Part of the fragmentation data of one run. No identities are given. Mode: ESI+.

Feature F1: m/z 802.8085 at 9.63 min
m/z	rel. int.
158.965	0.128
184.073	0.092
200.950	0.224
216.924	0.099
226.951	1.000
270.978	0.098
336.937	0.065
362.922	0.090
394.865	0.080
430.886	0.067

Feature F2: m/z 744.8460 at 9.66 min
m/z	rel. int.
135.002	0.087
158.960	0.095
184.075	0.060
200.909	0.051
200.952	1.000
216.920	0.079
226.949	0.237
269.998	0.062
270.980	0.135
336.926	0.301

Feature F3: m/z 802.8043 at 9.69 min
m/z	rel. int.
158.963	0.163
184.077	0.141
200.949	0.120
226.951	1.000
260.928	0.084
270.966	0.117
326.895	0.105
336.920	0.141
362.906	0.081
404.910	0.073

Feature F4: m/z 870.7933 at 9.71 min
m/z	rel. int.
158.964	0.114
200.920	0.095
200.949	0.229
216.922	0.102
226.949	1.000
294.929	0.109
336.923	0.179
362.925	0.159
392.873	0.087
464.886	0.085

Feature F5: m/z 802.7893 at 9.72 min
m/z	rel. int.
158.965	0.213
184.072	0.113
200.925	0.104
200.951	0.282
226.915	0.139
226.952	1.000
270.984	0.101
336.927	0.111
362.920	0.185
430.897	0.112

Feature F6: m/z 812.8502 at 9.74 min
m/z	rel. int.
146.982	0.175
158.969	0.142
184.073	1.000
200.951	0.780
226.951	0.375
270.976	0.224
336.924	0.279
404.908	0.118
605.543	0.099
627.525	0.107

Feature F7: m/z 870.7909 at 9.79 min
m/z	rel. int.
158.964	0.267
200.953	0.208
226.951	1.000
270.977	0.172
294.942	0.070
336.926	0.103
362.928	0.130
394.886	0.118
430.905	0.139
460.868	0.071

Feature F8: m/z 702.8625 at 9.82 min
m/z	rel. int.
158.964	0.163
184.073	0.354
216.927	0.027
226.951	1.000
227.950	0.062
228.959	0.034
292.967	0.020
294.933	0.055
362.921	0.055
634.465	0.019

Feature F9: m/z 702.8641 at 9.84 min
m/z	rel. int.
125.006	0.017
158.962	0.207
159.950	0.015
184.074	0.276
226.949	1.000
227.947	0.030
294.934	0.045
362.848	0.019
362.924	0.112
430.913	0.035

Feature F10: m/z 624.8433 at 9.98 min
m/z	rel. int.
158.966	0.126
200.954	0.086
216.925	0.267
226.948	0.333
413.979	0.078
415.968	0.080
540.003	0.206
558.011	0.093
622.028	1.000
623.035	0.182

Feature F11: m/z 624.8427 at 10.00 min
m/z	rel. int.
158.963	0.263
200.949	0.113
216.922	0.355
218.913	0.195
226.950	0.513
477.989	0.103
540.007	0.242
558.023	0.096
622.030	1.000
623.016	0.194

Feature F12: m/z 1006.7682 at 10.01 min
m/z	rel. int.
158.965	0.104
200.953	0.269
226.951	1.000
270.978	0.114
294.934	0.140
336.928	0.139
362.932	0.427
394.889	0.130
430.915	0.317
498.889	0.107

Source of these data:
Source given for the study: animalia
Mass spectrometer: maXis
Preparation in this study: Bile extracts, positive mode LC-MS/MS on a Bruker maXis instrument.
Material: bile
Method: positive mode LC-MS/MS, maXis
Title: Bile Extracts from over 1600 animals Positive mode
